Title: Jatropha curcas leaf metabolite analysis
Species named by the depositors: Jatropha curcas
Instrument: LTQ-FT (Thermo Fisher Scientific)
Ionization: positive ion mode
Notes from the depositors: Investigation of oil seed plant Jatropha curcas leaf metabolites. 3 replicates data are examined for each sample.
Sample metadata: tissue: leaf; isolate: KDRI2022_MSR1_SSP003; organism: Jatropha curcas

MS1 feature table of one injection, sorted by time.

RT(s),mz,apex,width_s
1667,266.233,5.0e3,8
1667,269.800,3.0e3,21
1668,553.262,1.5e4,53
1668,411.199,1.3e4,6
1668,389.217,1.1e4,16
1668,415.198,6.3e3,16
1668,843.455,5.9e3,32
1668,631.263,5.7e3,38
1668,305.136,5.4e3,19
1668,553.931,5.3e3,28
1668,406.244,4.8e3,10
1668,609.304,4.7e3,24
1668,832.398,3.3e3,19
1668,743.032,3.2e3,25
1670,814.989,2.1e4,36
1670,469.354,2.1e4,47
1670,309.004,7.2e3,19
1670,812.421,6.9e3,13
1670,208.040,6.8e3,14
1670,821.391,4.4e3,32
1670,541.281,4.2e3,22
1670,819.987,3.6e3,29
1670,359.750,3.4e3,6
1670,469.339,2.7e3,47
1672,635.297,2.9e3,19
1673,816.970,4.8e3,38
1675,610.212,5.4e3,46
1675,812.977,2.7e3,38
1676,249.206,7.1e3,8
1676,305.136,5.6e3,22
1678,570.827,5.1e3,44
1678,821.894,3.4e3,22
1680,470.357,6.5e3,17
1680,305.142,6.1e3,64
1680,343.081,5.9e3,8
1680,565.147,5.3e3,6
1680,310.001,5.2e3,13
1680,376.047,2.8e3,22
1681,553.596,1.4e4,40
1681,565.134,9.9e3,13
1681,867.215,9.2e3,9
1681,587.129,7.4e3,9
1681,561.840,5.3e3,54
1681,405.449,4.1e3,6
1681,282.578,3.1e3,11
1683,565.147,7.8e3,6
1683,608.267,4.1e3,22
1684,579.127,6.6e3,9
1688,711.239,1.1e4,6
1688,249.206,7.0e3,14
1688,311.001,6.3e3,44
1688,257.163,2.8e3,13
1689,644.285,1.5e4,9
1689,591.265,1.5e4,12
1689,644.302,1.1e4,9
1689,333.120,1.1e4,9
1689,235.541,7.4e3,6
1691,557.171,1.6e4,7
1691,324.634,7.1e3,7
1691,1035.469,6.5e3,15
1691,298.189,4.8e3,24
1691,818.915,4.0e3,56
1691,644.329,3.7e3,6
1691,333.112,3.1e3,9
1692,224.554,2.0e4,10
1692,649.258,1.7e4,11
1692,329.066,1.3e4,7
1692,431.097,1.3e4,6
1692,285.054,1.2e4,9
1692,285.052,1.0e4,16
1692,359.747,5.8e3,28
1692,329.058,3.5e3,9
1692,561.818,3.1e3,105
1692,607.241,3.0e3,58
1692,310.994,2.9e3,14
1693,359.752,8.2e3,15
1693,539.533,7.3e3,7
1693,225.052,7.3e3,9
1693,229.141,5.9e3,9
1693,692.121,5.9e3,10
1693,811.903,5.3e3,28
1693,266.233,5.3e3,15
1693,612.291,4.2e3,13
1693,1124.730,4.1e3,21
1695,916.183,2.2e4,9
1695,897.210,2.0e4,9
1695,1140.734,1.5e4,7
1695,468.067,1.4e4,10
1695,459.581,9.5e3,9
1695,692.100,9.5e3,9
1695,413.087,8.6e3,12
1695,468.578,7.3e3,12
1695,459.596,7.3e3,7
1695,353.066,7.0e3,9
1695,533.053,6.9e3,13
1695,935.134,6.1e3,9
1695,459.591,5.0e3,6
1695,1101.617,2.8e3,17
1696,431.098,2.0e4,5
1696,224.555,1.9e4,12
1696,1345.309,1.5e4,7
1696,235.545,1.4e4,12
1696,235.541,1.3e4,9
1696,224.556,1.3e4,9
1696,224.549,1.2e4,7
1696,1034.466,8.3e3,16
1696,935.098,7.8e3,9
1696,539.078,7.7e3,18
1696,235.547,7.2e3,9
1696,1383.259,7.0e3,10
1696,579.066,6.6e3,15
1696,285.559,6.6e3,9
1696,224.558,6.5e3,9
1696,1057.354,6.0e3,10
1696,1057.306,5.5e3,9
1698,266.232,4.7e3,11
1704,304.641,1.1e4,16
1704,381.036,8.3e3,11
1704,818.414,4.2e3,13
1704,492.339,4.0e3,11
1704,266.228,3.3e3,20
1706,470.357,5.2e3,30
1707,816.970,4.2e3,7
1711,816.986,1.2e4,17
1711,814.989,1.0e4,14
1711,405.458,4.3e3,15
1711,631.262,4.2e3,19
1711,405.447,3.8e3,30
1713,818.984,5.7e3,13
1713,812.992,5.5e3,12
1716,236.184,1.7e4,15
1718,381.036,7.9e3,13
1718,811.905,7.6e3,15
1718,266.232,4.2e3,9
1718,821.390,3.6e3,26
1718,378.045,3.4e3,46
1721,405.459,4.9e3,15
1721,257.163,2.7e3,20
1722,305.571,9.9e3,7
1722,208.039,7.9e3,30
1722,309.004,7.4e3,18
1722,313.992,2.9e3,12
1722,213.018,2.8e3,11
1724,224.554,1.8e4,10
1724,897.190,1.2e4,10
1724,225.056,7.7e3,9
1724,249.206,7.6e3,27
1724,266.233,5.9e3,7
1724,558.109,5.9e3,9
1724,405.208,5.5e3,30
1724,208.036,3.8e3,116
1724,448.605,3.3e3,9
1725,468.081,2.2e4,7
1725,1057.383,1.9e4,13
1725,311.995,1.7e4,38
1725,1367.292,1.7e4,7
1725,1345.309,1.7e4,6
1725,919.136,1.7e4,9
1725,692.133,1.5e4,6
1725,919.171,1.5e4,9
1725,897.157,1.4e4,9
1725,224.556,1.4e4,10
1725,1034.466,1.1e4,12
1725,469.354,1.0e4,9
1725,224.549,9.4e3,10
1725,585.081,8.7e3,12
1725,329.066,6.9e3,9
1725,579.066,6.8e3,13
1725,488.594,6.8e3,9
1725,676.339,6.4e3,9
1725,941.174,6.3e3,9
1725,534.099,5.4e3,10
1725,981.099,4.5e3,9
1725,658.040,4.4e3,12
1725,579.270,4.3e3,27
1725,229.141,3.6e3,17
1725,431.098,3.3e3,10
1727,539.077,1.0e4,18
1727,304.634,6.8e3,28
1727,359.748,5.3e3,30
1728,271.186,5.1e3,15
1730,309.004,6.7e3,9
1730,305.571,6.5e3,6
1730,311.001,4.7e3,7
1731,468.236,1.1e4,4
1731,236.185,9.7e3,7
1731,405.459,4.8e3,40
1733,298.189,4.7e3,6
1734,681.295,1.0e4,13
1734,492.339,3.5e3,16
1737,565.155,4.3e3,14
1739,405.208,5.6e3,16
1741,541.281,5.0e3,47
1743,304.641,1.1e4,60
1743,304.634,8.3e3,5
1743,534.212,8.0e3,29
1743,712.338,3.4e3,7
1745,405.208,5.9e3,13
1745,608.267,4.2e3,19
1745,611.278,2.7e3,50
1746,347.168,8.3e3,9
1746,470.357,6.6e3,18
1746,553.930,5.7e3,34
1746,415.197,5.3e3,15
1746,203.096,2.9e3,40
1748,415.449,3.2e3,56
1748,625.266,2.8e3,19
1748,552.223,2.7e3,24
1750,822.911,3.5e3,17
1757,1118.692,2.8e3,21
1759,644.313,8.0e3,9
1759,298.189,3.7e3,56
1759,821.361,3.3e3,51
1759,269.791,2.7e3,19
1761,649.269,1.2e4,11
1761,305.136,6.8e3,61
1761,311.992,5.5e3,11
1761,821.892,4.6e3,15
1761,815.977,3.7e3,25
1763,249.206,6.6e3,15
1763,208.040,5.7e3,11
1763,415.198,5.1e3,26
1763,391.285,3.9e3,19
1763,229.141,3.4e3,43
1765,284.018,3.1e3,13
1767,235.183,1.1e4,15
1769,609.294,2.2e4,62
1769,469.354,2.1e4,60
1769,814.989,2.1e4,86
1769,540.613,1.4e4,139
1769,553.596,1.3e4,86
1769,309.004,6.6e3,36
1769,843.456,6.1e3,30
1769,415.197,4.8e3,13
1769,562.342,4.3e3,91
1769,609.304,4.1e3,15
1769,832.397,3.7e3,17
1769,635.297,3.6e3,17
1769,551.352,3.4e3,48
1769,469.361,3.1e3,15
1769,1124.730,2.9e3,83
1769,469.339,2.7e3,89
1771,305.142,6.5e3,96
1771,203.096,2.9e3,26
1773,631.263,4.6e3,92
1773,855.402,3.1e3,11
1773,1118.641,3.1e3,40
1775,296.971,2.8e3,56
1776,553.929,4.3e3,13
1776,613.212,2.8e3,9
1778,304.641,1.0e4,27
1778,564.359,3.3e3,9
1780,611.215,3.2e3,15
1782,208.039,7.0e3,49
1782,405.208,6.9e3,32
1782,236.182,5.5e3,97
1782,405.459,5.0e3,30
1782,818.914,3.4e3,48
1782,742.699,3.1e3,26
1782,812.976,3.0e3,36
1784,641.271,3.7e3,19
1784,312.998,3.2e3,43
1788,814.973,4.7e3,71
1788,821.864,3.0e3,56
1789,236.184,1.5e4,13
1789,601.153,3.7e3,9
1789,818.968,3.4e3,75
1789,551.352,2.7e3,19
1791,579.171,1.2e4,11
1791,540.947,1.2e4,65
1791,304.635,9.0e3,9
1791,382.029,7.4e3,71
1791,405.207,5.9e3,11
1791,380.038,4.0e3,102
1791,818.939,2.9e3,85
1793,208.039,7.5e3,53
1793,837.297,3.0e3,9
1793,837.328,2.7e3,9
1795,837.345,7.4e3,9
1797,812.420,7.0e3,7
1797,612.290,3.5e3,78
1799,415.198,6.7e3,20
1801,553.261,1.4e4,50
1801,304.634,1.0e4,35
1801,1126.689,7.8e3,94
1801,405.196,7.3e3,59
1801,491.336,6.8e3,49
1801,816.970,6.1e3,80
1801,415.449,5.4e3,19
1801,816.942,5.0e3,79
1801,203.096,3.8e3,13
1801,1125.603,3.5e3,78
1802,816.987,2.1e4,80
1802,610.275,2.0e4,207
1802,304.641,1.2e4,52
1802,822.410,7.9e3,42
1802,305.136,7.2e3,38
1802,815.993,7.0e3,75
1802,610.212,6.9e3,51
1802,553.931,6.9e3,20
1802,405.208,6.8e3,15
1802,309.004,6.5e3,55
1802,541.281,5.9e3,36
1802,405.459,5.8e3,26
1802,405.447,5.1e3,85
1802,814.945,4.5e3,80
1802,1123.726,4.2e3,20
1802,820.980,3.4e3,77
1802,405.465,2.8e3,26
1804,307.994,1.6e4,265
1804,818.414,5.7e3,26
1804,1125.654,4.9e3,38
1804,608.275,4.5e3,24
1804,812.949,4.5e3,21
1804,611.263,3.7e3,75
1804,1101.618,3.5e3,24
1806,812.992,8.5e3,58
1806,552.203,3.3e3,13
1808,382.029,5.2e3,13
1810,229.141,2.7e3,17
1812,570.325,7.6e3,80
1812,811.903,4.9e3,53
1814,249.206,7.9e3,31
1814,697.288,4.6e3,11
1816,305.145,2.8e3,23
1819,611.161,4.9e3,12
1819,310.001,4.9e3,11
1819,692.334,4.2e3,17
1819,551.351,3.9e3,16
1821,625.266,1.5e4,11
1821,311.001,5.8e3,12
1821,382.029,5.6e3,34
1821,821.392,4.5e3,30
1821,562.342,3.9e3,27
1821,405.447,3.3e3,7
1821,298.189,2.8e3,9
1823,341.118,1.3e4,11
1823,661.300,5.2e3,11
1825,665.233,1.5e4,11
1825,266.233,5.8e3,35
1825,332.634,3.7e3,9
1825,341.110,3.6e3,11
1825,635.297,3.1e3,20
1825,341.115,2.9e3,11
1826,311.995,1.6e4,32
1826,607.258,9.2e3,11
1826,727.234,8.9e3,11
1826,589.155,8.5e3,11
1826,606.182,6.8e3,11
1826,332.632,6.3e3,11
1826,611.137,6.1e3,11
1826,463.217,5.5e3,9
1826,405.459,5.4e3,21
1826,405.211,4.7e3,12
1826,332.624,4.4e3,11
1828,271.189,1.6e4,10
1831,523.083,8.1e3,21
1831,249.207,6.4e3,10
1833,552.215,9.8e3,9
1833,552.202,9.7e3,15
1834,217.054,1.2e4,6
1834,359.745,7.6e3,10
1834,552.234,3.0e3,11
1836,313.070,1.5e4,8
1836,397.092,1.1e4,7
1836,949.149,9.9e3,11
1836,569.086,8.9e3,14
1836,236.185,8.5e3,13
1836,539.624,8.0e3,10
1836,884.676,7.6e3,8
1837,415.103,2.2e4,10
1837,865.170,1.9e4,8
1837,1026.469,1.8e4,13
1837,558.092,1.8e4,14
1837,216.551,1.7e4,11
1837,1100.748,1.6e4,6
1837,865.204,1.4e4,8
1837,517.048,1.4e4,15
1837,1335.274,1.2e4,8
1837,217.057,1.2e4,11
1837,542.115,9.9e3,13
1837,563.071,9.4e3,14
1837,949.112,8.5e3,13
1837,1381.276,7.2e3,10
1837,311.001,6.0e3,28
1837,1027.971,5.8e3,14
1837,313.064,5.3e3,10
1837,309.004,5.1e3,15
1837,1041.319,5.0e3,10
1837,903.112,4.9e3,10
1838,933.194,5.7e3,7
1838,884.141,5.4e3,7
1838,381.027,3.4e3,15
1840,297.573,1.1e4,10
1840,452.087,1.1e4,13
1840,668.129,6.0e3,10
1841,1026.970,2.1e4,14
1841,217.055,2.0e4,11
1841,488.216,1.1e4,13
1841,397.092,9.0e3,7
